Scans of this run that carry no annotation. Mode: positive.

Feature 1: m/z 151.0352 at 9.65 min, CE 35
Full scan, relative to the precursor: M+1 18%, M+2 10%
<mz_array>109.841 127.798</mz_array>
<intensity_array>100 5</intensity_array>

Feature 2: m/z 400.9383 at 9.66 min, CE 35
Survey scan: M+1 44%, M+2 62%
<mz_array>203.999 287.129 297.101 343.043 354.181 354.941 356.037 359.922 362.425 371.884 372.886 382.237 383.323</mz_array>
<intensity_array>1 1 2 1 11 100 3 1 1 4 38 2 1</intensity_array>

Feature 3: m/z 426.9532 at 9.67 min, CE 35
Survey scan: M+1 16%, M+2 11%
<mz_array>198.956 310.210 311.070 312.018 312.929 314.046 327.299 330.149 330.764 352.916 384.889 386.009 398.972 403.676 409.129</mz_array>
<intensity_array>7 1 7 5 100 2 1 4 15 2 40 32 1 3 1</intensity_array>

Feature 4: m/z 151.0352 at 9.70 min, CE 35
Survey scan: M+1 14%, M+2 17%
<mz_array>109.822 127.906</mz_array>
<intensity_array>100 5</intensity_array>

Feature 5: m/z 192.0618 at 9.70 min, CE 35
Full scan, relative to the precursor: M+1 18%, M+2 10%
<mz_array>135.972 156.169 164.013 174.117</mz_array>
<intensity_array>31 100 73 28</intensity_array>

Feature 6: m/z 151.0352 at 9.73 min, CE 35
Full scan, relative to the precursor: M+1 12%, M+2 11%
<mz_array>109.849 127.872</mz_array>
<intensity_array>100 5</intensity_array>

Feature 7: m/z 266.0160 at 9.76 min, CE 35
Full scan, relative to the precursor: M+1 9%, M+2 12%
<mz_array>177.062 180.197 222.085 223.153 224.921 236.078 242.216 242.921 253.993</mz_array>
<intensity_array>2 10 23 3 100 1 2 20 1</intensity_array>

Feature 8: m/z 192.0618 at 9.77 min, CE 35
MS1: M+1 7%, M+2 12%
<mz_array>120.781 171.143 173.854</mz_array>
<intensity_array>56 64 100</intensity_array>

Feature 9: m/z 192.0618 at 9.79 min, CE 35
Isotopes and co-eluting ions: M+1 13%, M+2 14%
<mz_array>150.949 156.193 171.171 188.765</mz_array>
<intensity_array>63 100 51 36</intensity_array>

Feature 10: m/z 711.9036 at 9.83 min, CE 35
<mz_array>272.119 565.060 565.852 566.980 583.612 597.065 598.214 605.029 607.017 637.078 638.209 664.995 666.108 683.198 688.236 697.934</mz_array>
<intensity_array>14 35 12 24 46 68 52 19 19 22 18 67 100 22 17 24</intensity_array>

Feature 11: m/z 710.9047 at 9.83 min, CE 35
<mz_array>329.101 550.673 596.200 597.053 614.191 641.260 654.807 663.662 664.953 681.995 682.598</mz_array>
<intensity_array>15 15 44 95 11 10 8 24 100 7 8</intensity_array>

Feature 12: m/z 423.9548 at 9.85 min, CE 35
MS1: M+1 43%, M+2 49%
<mz_array>309.018 310.002 310.997 326.879 327.980 329.105 350.872 383.019 395.992 400.061 400.665</mz_array>
<intensity_array>19 36 6 8 5 1 2 100 2 5 10</intensity_array>

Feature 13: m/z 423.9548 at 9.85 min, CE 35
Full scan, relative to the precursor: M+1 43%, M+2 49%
<mz_array>299.207 309.146 310.118 311.144 311.984 313.058 328.942 329.909 347.749 352.141 353.026 379.410 383.923 384.981 397.383 398.005 402.430 407.217</mz_array>
<intensity_array>1 4 4 22 28 11 7 4 2 1 1 3 33 100 3 2 12 2</intensity_array>

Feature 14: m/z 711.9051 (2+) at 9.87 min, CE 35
<mz_array>542.559 566.032 583.936 597.344 611.092 611.833 612.861 639.690 641.137 665.895 668.800 678.575 679.702 752.554 764.509 781.630 839.100 854.969</mz_array>
<intensity_array>11 12 10 30 24 10 11 13 13 100 24 16 13 12 10 12 13 17</intensity_array>

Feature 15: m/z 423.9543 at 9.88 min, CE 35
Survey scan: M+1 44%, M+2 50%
<mz_array>308.952 310.000 311.003 327.114 327.946 328.875 349.901 351.080 382.296 383.001 400.494</mz_array>
<intensity_array>22 32 6 6 9 3 1 3 7 100 21</intensity_array>

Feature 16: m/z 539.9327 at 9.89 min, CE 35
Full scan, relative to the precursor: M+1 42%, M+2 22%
<mz_array>425.013 426.053 427.071 443.833 493.214 493.969 494.991 510.991 511.907</mz_array>
<intensity_array>2 8 2 2 10 100 2 4 45</intensity_array>

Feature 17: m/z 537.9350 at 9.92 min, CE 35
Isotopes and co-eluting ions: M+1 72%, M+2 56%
<mz_array>423.079 424.021 424.986 440.883 491.192 491.996 493.075 509.279 509.900 510.949 528.980</mz_array>
<intensity_array>2 4 2 1 8 100 5 5 46 2 1</intensity_array>

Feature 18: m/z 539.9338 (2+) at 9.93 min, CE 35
<mz_array>425.005 425.998 426.986 442.680 492.982 493.995 494.852 510.969 511.856 512.968</mz_array>
<intensity_array>1 4 3 1 6 100 3 5 45 1</intensity_array>

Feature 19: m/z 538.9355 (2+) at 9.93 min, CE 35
<mz_array>425.080 442.721 492.173 493.067 493.969 509.779 510.870</mz_array>
<intensity_array>7 3 10 100 1 4 41</intensity_array>

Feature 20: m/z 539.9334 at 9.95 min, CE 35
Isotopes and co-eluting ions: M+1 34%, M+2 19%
<mz_array>425.061 426.031 427.125 493.000 493.998 495.024 510.953 511.942</mz_array>
<intensity_array>1 6 1 14 100 3 5 44</intensity_array>

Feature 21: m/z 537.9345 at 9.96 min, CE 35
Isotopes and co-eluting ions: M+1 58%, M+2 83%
<mz_array>423.024 424.060 442.671 491.004 492.081 493.128 509.378 509.982 510.736 514.982</mz_array>
<intensity_array>2 7 1 7 100 3 11 36 2 1</intensity_array>

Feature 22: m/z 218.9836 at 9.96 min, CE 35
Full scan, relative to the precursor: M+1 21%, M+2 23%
<mz_array>172.991 200.782</mz_array>
<intensity_array>7 100</intensity_array>

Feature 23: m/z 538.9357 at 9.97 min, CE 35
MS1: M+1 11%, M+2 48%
<mz_array>424.987 492.965 494.033 510.369 511.010</mz_array>
<intensity_array>5 100 2 5 37</intensity_array>

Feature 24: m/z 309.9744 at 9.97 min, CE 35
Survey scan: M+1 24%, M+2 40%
<mz_array>196.037 219.200 237.079 251.078 263.019 263.858 265.135 266.096 266.923 268.005 269.018 279.169 282.004 282.976 283.973 285.262 291.040 298.036</mz_array>
<intensity_array>5 4 3 4 12 12 10 41 28 10 100 2 22 4 5 2 12 3</intensity_array>

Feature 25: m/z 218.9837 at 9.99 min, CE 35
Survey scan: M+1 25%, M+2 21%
<mz_array>159.043 173.111 175.014 196.127 200.931</mz_array>
<intensity_array>1 9 1 2 100</intensity_array>

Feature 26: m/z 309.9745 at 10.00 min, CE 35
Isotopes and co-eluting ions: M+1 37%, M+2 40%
<mz_array>183.170 196.196 235.907 236.904 238.916 250.906 262.179 263.172 263.947 266.032 267.060 269.026 281.065 281.985 282.897 286.888 291.250 292.062</mz_array>
<intensity_array>3 4 6 3 4 7 4 24 30 47 51 100 11 25 14 25 9 7</intensity_array>

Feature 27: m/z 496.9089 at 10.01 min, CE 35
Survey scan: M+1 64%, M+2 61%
<mz_array>423.011 424.060 441.051 450.982 467.464 468.133 468.750</mz_array>
<intensity_array>3 1 1 100 3 11 24</intensity_array>

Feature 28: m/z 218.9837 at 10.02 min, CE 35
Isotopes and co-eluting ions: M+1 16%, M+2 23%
<mz_array>173.020 175.059 200.891</mz_array>
<intensity_array>6 1 100</intensity_array>

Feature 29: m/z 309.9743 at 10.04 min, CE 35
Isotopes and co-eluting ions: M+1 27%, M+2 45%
<mz_array>164.946 213.033 231.220 236.830 251.270 261.279 263.056 263.964 265.162 265.990 266.986 268.896 282.030 282.992 286.832 289.023 291.113 292.227</mz_array>
<intensity_array>3 2 2 2 7 3 4 12 9 48 20 100 9 5 7 2 8 3</intensity_array>

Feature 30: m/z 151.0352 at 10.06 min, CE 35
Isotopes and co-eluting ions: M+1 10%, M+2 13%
<mz_array>109.854 127.872</mz_array>
<intensity_array>100 4</intensity_array>

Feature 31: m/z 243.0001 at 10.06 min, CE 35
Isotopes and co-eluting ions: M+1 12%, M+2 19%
<mz_array>152.957 155.036 163.152 183.038 183.950 196.023 197.014 198.155 198.998 200.990 202.009 212.800 214.192 215.003 220.090 225.026</mz_array>
<intensity_array>1 1 1 18 49 8 34 1 7 9 11 1 4 8 2 100</intensity_array>

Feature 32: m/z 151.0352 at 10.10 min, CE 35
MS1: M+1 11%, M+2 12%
<mz_array>109.851 127.801</mz_array>
<intensity_array>100 4</intensity_array>

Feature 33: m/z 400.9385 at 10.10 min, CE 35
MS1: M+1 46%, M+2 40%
<mz_array>286.966 353.998 355.051 359.936 372.285 372.959 390.438</mz_array>
<intensity_array>4 6 100 1 7 31 2</intensity_array>

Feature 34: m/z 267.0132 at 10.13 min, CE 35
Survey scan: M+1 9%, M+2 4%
<mz_array>225.084 225.910</mz_array>
<intensity_array>11 100</intensity_array>

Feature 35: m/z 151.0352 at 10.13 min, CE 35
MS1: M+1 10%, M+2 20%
<mz_array>109.831 127.881</mz_array>
<intensity_array>100 4</intensity_array>

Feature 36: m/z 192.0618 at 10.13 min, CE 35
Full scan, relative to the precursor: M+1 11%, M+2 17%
<mz_array>147.029 150.973 156.109 164.153 174.193 182.978</mz_array>
<intensity_array>46 64 76 39 100 76</intensity_array>

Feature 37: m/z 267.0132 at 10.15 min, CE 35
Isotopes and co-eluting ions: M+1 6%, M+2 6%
<mz_array>225.837 243.715</mz_array>
<intensity_array>100 18</intensity_array>

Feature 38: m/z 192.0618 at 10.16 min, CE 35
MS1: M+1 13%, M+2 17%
<mz_array>151.081 156.368 171.054 173.996</mz_array>
<intensity_array>68 100 84 85</intensity_array>

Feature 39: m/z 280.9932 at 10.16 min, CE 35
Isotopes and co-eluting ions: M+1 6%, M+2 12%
<mz_array>182.988 195.101 223.921 235.079 236.031 237.015 239.089 240.095 245.158 248.941 249.987 251.128 252.962 253.934 257.221 262.155 263.098 265.061</mz_array>
<intensity_array>6 2 5 4 3 7 7 4 2 6 2 2 6 4 2 2 16 100</intensity_array>

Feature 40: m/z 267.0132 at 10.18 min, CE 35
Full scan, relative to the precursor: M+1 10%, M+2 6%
<mz_array>224.099 225.037 225.918 242.738 243.762</mz_array>
<intensity_array>1 14 100 3 19</intensity_array>

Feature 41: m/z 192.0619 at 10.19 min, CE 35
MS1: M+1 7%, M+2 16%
<mz_array>83.917 149.897 151.036 156.050 181.997 188.985</mz_array>
<intensity_array>33 71 85 100 28 75</intensity_array>

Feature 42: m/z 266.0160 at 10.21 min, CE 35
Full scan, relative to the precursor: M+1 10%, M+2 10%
<mz_array>222.081 223.932 225.011 242.791</mz_array>
<intensity_array>3 5 100 14</intensity_array>

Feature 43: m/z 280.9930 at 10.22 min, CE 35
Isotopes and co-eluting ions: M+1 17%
<mz_array>180.062 182.944 237.033 240.176 248.982 257.117 261.327 262.979 265.085 267.103 271.328</mz_array>
<intensity_array>1 2 7 2 4 1 2 9 100 1 2</intensity_array>

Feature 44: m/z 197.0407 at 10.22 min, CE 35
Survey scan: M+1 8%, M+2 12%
<mz_array>95.056 104.963 134.947 141.176 151.071 152.898 155.892 160.164 168.983 174.088 175.097 177.026 179.030 190.997</mz_array>
<intensity_array>4 5 14 13 17 18 100 12 6 5 5 6 46 10</intensity_array>

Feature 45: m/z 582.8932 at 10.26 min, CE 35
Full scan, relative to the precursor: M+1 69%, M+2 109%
<mz_array>469.021 537.931 539.013 554.665 555.390 556.294 565.854 566.961</mz_array>
<intensity_array>1 41 100 2 6 6 14 38</intensity_array>

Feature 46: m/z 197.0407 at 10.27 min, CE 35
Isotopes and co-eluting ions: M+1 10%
<mz_array>104.943 106.897 109.142 134.965 143.183 151.074 152.911 154.869 156.003 170.808 175.147 176.096 178.864 187.773</mz_array>
<intensity_array>17 23 8 12 8 25 71 13 96 8 23 24 100 17</intensity_array>

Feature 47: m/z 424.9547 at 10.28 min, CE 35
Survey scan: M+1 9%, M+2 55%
<mz_array>310.983 328.981 378.991 383.053 383.988 396.908 400.720 407.034</mz_array>
<intensity_array>4 2 3 12 100 1 10 2</intensity_array>

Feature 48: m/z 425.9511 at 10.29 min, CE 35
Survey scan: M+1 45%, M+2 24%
<mz_array>311.085 313.114 344.873 380.050 384.046 384.936 407.021</mz_array>
<intensity_array>3 2 2 2 13 100 2</intensity_array>

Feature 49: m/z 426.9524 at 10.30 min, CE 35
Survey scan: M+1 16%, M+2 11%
<mz_array>198.953 254.843 300.822 311.083 313.026 313.851 335.681 380.464 381.117 384.848 385.967 399.151 399.906 401.952 402.702 405.685 409.168 413.186</mz_array>
<intensity_array>7 2 2 4 52 2 1 2 6 20 100 2 3 2 11 2 6 2</intensity_array>

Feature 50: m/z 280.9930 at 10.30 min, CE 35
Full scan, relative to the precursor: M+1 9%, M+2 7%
<mz_array>202.959 205.239 217.117 222.980 235.110 236.947 239.182 239.971 248.969 253.197 263.185 265.130</mz_array>
<intensity_array>3 1 1 2 5 5 5 30 6 2 3 100</intensity_array>

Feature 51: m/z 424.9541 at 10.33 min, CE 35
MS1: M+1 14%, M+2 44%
<mz_array>161.106 310.090 311.165 329.001 344.816 369.058 378.223 379.028 380.812 383.427 384.040 396.770 397.972 400.805 407.035</mz_array>
<intensity_array>1 2 4 1 2 2 4 1 1 33 100 3 1 7 4</intensity_array>

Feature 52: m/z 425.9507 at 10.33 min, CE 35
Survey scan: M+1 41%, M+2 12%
<mz_array>318.895 384.270 384.924 398.176 401.766</mz_array>
<intensity_array>1 10 100 1 7</intensity_array>

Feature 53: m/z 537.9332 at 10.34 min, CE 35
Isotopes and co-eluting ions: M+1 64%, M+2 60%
<mz_array>424.976 443.129 492.045 492.984 497.025 504.666 509.785 519.474 520.160</mz_array>
<intensity_array>49 49 100 49 31 30 25 31 39</intensity_array>

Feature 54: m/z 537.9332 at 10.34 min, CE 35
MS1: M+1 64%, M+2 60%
<mz_array>217.147 425.162 427.013 458.301 482.728 483.445 493.994 495.041 496.304 511.286 512.033</mz_array>
<intensity_array>15 17 38 50 28 15 100 20 30 21 31</intensity_array>

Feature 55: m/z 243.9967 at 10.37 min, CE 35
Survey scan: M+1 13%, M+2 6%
<mz_array>173.185 175.122 184.095 184.924 198.111 199.100 203.019 220.953 223.259 225.979 234.800</mz_array>
<intensity_array>1 3 5 5 5 1 17 6 7 100 8</intensity_array>

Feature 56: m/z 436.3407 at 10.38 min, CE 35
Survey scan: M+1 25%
<mz_array>148.963 279.209 299.267 320.187 367.974 373.074 390.979 391.805 403.024 412.714 419.043 421.036 423.084 429.145</mz_array>
<intensity_array>3 1 1 1 1 2 100 3 4 2 2 1 2 1</intensity_array>

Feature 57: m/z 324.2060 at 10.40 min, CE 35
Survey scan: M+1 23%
<mz_array>212.153 268.117 283.170 300.841</mz_array>
<intensity_array>3 100 8 2</intensity_array>

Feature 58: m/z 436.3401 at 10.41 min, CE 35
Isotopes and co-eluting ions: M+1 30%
<mz_array>149.084 260.748 292.203 342.155 346.173 382.976 387.962 389.946 391.040 395.192 406.308 409.095 412.378 417.901 419.244 427.827 429.122</mz_array>
<intensity_array>2 2 2 1 2 3 2 2 100 6 2 2 1 12 2 3 3</intensity_array>

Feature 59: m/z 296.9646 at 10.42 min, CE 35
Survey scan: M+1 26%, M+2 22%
<mz_array>182.962 200.908 251.192 253.082 255.932 279.047 281.079 284.737</mz_array>
<intensity_array>9 2 9 2 100 8 55 3</intensity_array>

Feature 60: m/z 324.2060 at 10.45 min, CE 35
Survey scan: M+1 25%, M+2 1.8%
<mz_array>212.083 268.128 283.163 300.973 306.095</mz_array>
<intensity_array>3 100 6 2 1</intensity_array>

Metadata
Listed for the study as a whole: Petroselinum crispum, blank sample
MS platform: LTQ-FT (Thermo Fisher Scientific)
Sample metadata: cultivar: Paramount; organism: Petroselinum crispum; treatment: cultivation shelf grown
Study: LC-MS analysis of parsley
